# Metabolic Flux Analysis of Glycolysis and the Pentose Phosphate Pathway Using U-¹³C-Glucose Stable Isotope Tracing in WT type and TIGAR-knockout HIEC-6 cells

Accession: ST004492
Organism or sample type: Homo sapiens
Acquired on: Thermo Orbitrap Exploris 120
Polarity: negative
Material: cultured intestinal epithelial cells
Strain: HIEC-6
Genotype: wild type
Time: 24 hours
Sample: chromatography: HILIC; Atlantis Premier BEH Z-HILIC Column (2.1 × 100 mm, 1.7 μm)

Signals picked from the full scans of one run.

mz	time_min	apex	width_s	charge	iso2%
308.031	4.07	1.0e6	9	-	-
1014.531	4.08	1.0e6	10	-	-
1045.056	4.08	7.5e5	3	-	-
921.049	4.08	7.5e5	2	-	-
223.013	4.09	1.1e6	8	-	-
127.001	4.09	9.1e5	11	-	-
76.256	4.09	8.5e5	5	-	-
691.997	4.09	7.7e5	1	-	-
718.046	4.09	2.1e6	9	-	-
1014.029	4.09	1.7e6	12	-	-
973.028	4.09	1.6e6	10	-	-
390.034	4.09	1.3e6	11	-	-
200.973	4.09	5.7e5	2	-	-
480.985	4.10	1.2e6	1	-	-
607.154	4.10	8.1e5	4	-	-
904.009	4.10	1.1e6	2	-	-
96.757	4.10	7.2e5	7	-	-
551.060	4.11	2.0e6	5	-	-
202.074	4.11	1.1e6	12	-	-
882.052	4.11	1.0e6	7	-	-
455.014	4.12	9.4e5	4	-	-
857.081	4.12	7.3e5	2	-	-
938.081	4.12	1.5e6	3	-	-
480.001	4.12	7.4e5	8	-	-
234.990	4.12	6.1e5	1	-	-
143.023	4.12	5.4e5	2	-	-
469.012	4.13	1.1e6	2	-	-
1020.084	4.13	1.0e6	3	-	-
76.256	4.13	6.6e5	4	-	-
822.006	4.14	8.9e5	14	-	-
137.759	4.14	5.5e5	3	-	-
141.130	4.14	5.1e5	7	-	-
79.561	4.15	1.7e6	4	-	-
973.529	4.15	1.1e6	3	-	-
117.258	4.15	5.3e5	5	-	-
397.998	4.15	4.8e5	2	-	-
269.852	4.15	3.8e5	6	-	-
775.079	4.15	1.2e6	5	-	-
387.043	4.16	1.8e6	4	-	-
1043.552	4.16	1.2e6	5	-	-
